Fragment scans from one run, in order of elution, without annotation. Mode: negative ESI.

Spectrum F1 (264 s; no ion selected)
over 33%: 540.36
8 to 33%: 340.89 359.14 444.12 480.52 587.71
up to 8%: 383.50

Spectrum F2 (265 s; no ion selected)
over 33%: 540.43
8 to 33%: 480.05
up to 8%: 344.47 359.22 452.07

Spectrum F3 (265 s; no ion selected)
over 33%: 540.36
8 to 33%: 480.24
up to 8%: 379.00 444.00 452.69 490.71

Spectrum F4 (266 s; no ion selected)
over 33%: 540.46
8 to 33%: 359.08 404.78 480.62
up to 8%: 379.73 444.50 453.00

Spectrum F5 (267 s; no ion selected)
over 33%: 540.45
8 to 33%: 480.15
up to 8%: 321.25 443.75

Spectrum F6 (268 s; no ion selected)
over 33%: 540.24
8 to 33%: 340.85 480.44
up to 8%: 427.86 452.19 473.00 491.62 636.00

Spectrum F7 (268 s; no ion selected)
over 33%: 540.33
8 to 33%: 358.69 480.71
up to 8%: 341.00 733.00

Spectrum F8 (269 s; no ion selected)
over 33%: 540.46
8 to 33%: 326.27 346.14 428.33 480.13
up to 8%: 318.00 405.40 452.50

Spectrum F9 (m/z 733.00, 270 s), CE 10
over 33%: 486.93 488.90 528.94 592.93 612.94 672.96 712.83 732.85
8 to 33%: 307.13 380.95 408.96 435.07 460.92 508.92 522.97 524.85 526.92 548.90 572.92 586.81 652.85 692.90

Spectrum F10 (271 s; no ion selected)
over 33%: 540.25

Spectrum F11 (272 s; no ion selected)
over 33%: 540.40
8 to 33%: 427.00 480.11
up to 8%: 304.43 379.11 446.90 510.25 532.10

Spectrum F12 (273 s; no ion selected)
over 33%: 540.39
8 to 33%: 480.27
up to 8%: 325.17 361.00 491.00

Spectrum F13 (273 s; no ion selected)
over 33%: 480.45 540.40
8 to 33%: 358.91
up to 8%: 320.71 490.09

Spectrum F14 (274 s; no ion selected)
over 33%: 540.44
8 to 33%: 444.00 480.28
up to 8%: 379.00

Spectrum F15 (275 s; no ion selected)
over 33%: 540.34
8 to 33%: 358.83 444.19 480.40 634.00
up to 8%: 403.93 490.62

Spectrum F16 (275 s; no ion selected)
over 33%: 540.42
8 to 33%: 480.17
up to 8%: 314.69 381.62 444.35

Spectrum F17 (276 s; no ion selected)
over 33%: 540.20
8 to 33%: 480.16
up to 8%: 359.00 444.17 490.24 532.88

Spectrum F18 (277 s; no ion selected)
over 33%: 540.24
8 to 33%: 480.39
up to 8%: 358.71

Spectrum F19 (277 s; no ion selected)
over 33%: 480.18 540.30
8 to 33%: 358.89 444.25
up to 8%: 383.50 398.00 403.77 452.06 464.79 488.70 670.79

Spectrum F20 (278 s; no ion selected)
over 33%: 540.22
8 to 33%: 359.44 480.33
up to 8%: 490.64

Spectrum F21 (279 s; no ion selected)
over 33%: 540.29
8 to 33%: 480.26

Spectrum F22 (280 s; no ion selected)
over 33%: 540.47
8 to 33%: 320.69 358.91 444.18 480.17 490.15
up to 8%: 370.00 399.09 418.36 424.67 531.84

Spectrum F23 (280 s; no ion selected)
over 33%: 540.33
up to 8%: 480.23

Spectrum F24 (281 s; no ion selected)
over 33%: 540.34
8 to 33%: 480.28
up to 8%: 317.82

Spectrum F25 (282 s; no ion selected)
over 33%: 540.28
8 to 33%: 452.31 480.33
up to 8%: 302.86 444.69

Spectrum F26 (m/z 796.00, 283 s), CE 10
over 33%: 299.18 300.19 473.25 474.27 735.91 775.86 795.88
8 to 33%: 301.21 373.05 431.05 495.04 504.99 523.88 544.85 587.89 597.95 609.95 611.94 651.92 675.88 695.90 755.89

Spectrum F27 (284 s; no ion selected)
over 33%: 540.23
8 to 33%: 410.77 444.90 480.26
up to 8%: 358.78 745.00

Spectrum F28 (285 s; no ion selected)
over 33%: 540.33
8 to 33%: 444.56 480.10

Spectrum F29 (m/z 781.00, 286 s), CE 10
over 33%: 473.18 780.88
8 to 33%: 299.18 335.00 390.94 404.95 449.08 474.30 481.03 524.95 530.95 536.93 570.88 574.89 577.05 596.83 610.83 660.90 680.94 700.85 720.85 760.93

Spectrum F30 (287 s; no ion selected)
over 33%: 540.58
8 to 33%: 452.02 480.16 490.50
up to 8%: 359.19 392.19 444.47

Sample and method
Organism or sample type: Mus musculus
Acquired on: ABI Sciex 5500 QTrap
Study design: Lipidomics of mouse embryonic lenses at E18.5 comparing Gpx4 knockout with wild type to test how GPX4 loss affects phospholipids and oxidized phospholipids. Four pooled lens samples per genotype were each acquired with three scan types.
Genotype: Gpx4 knockout
Time: embryonic day 18.5
Material: embryonic eye lens
Method: precursor scan 255, negative mode, C18
This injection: chromatography: Reversed phase; Thermo Accucore C18 (100 x 4.6mm, 2um)
Project: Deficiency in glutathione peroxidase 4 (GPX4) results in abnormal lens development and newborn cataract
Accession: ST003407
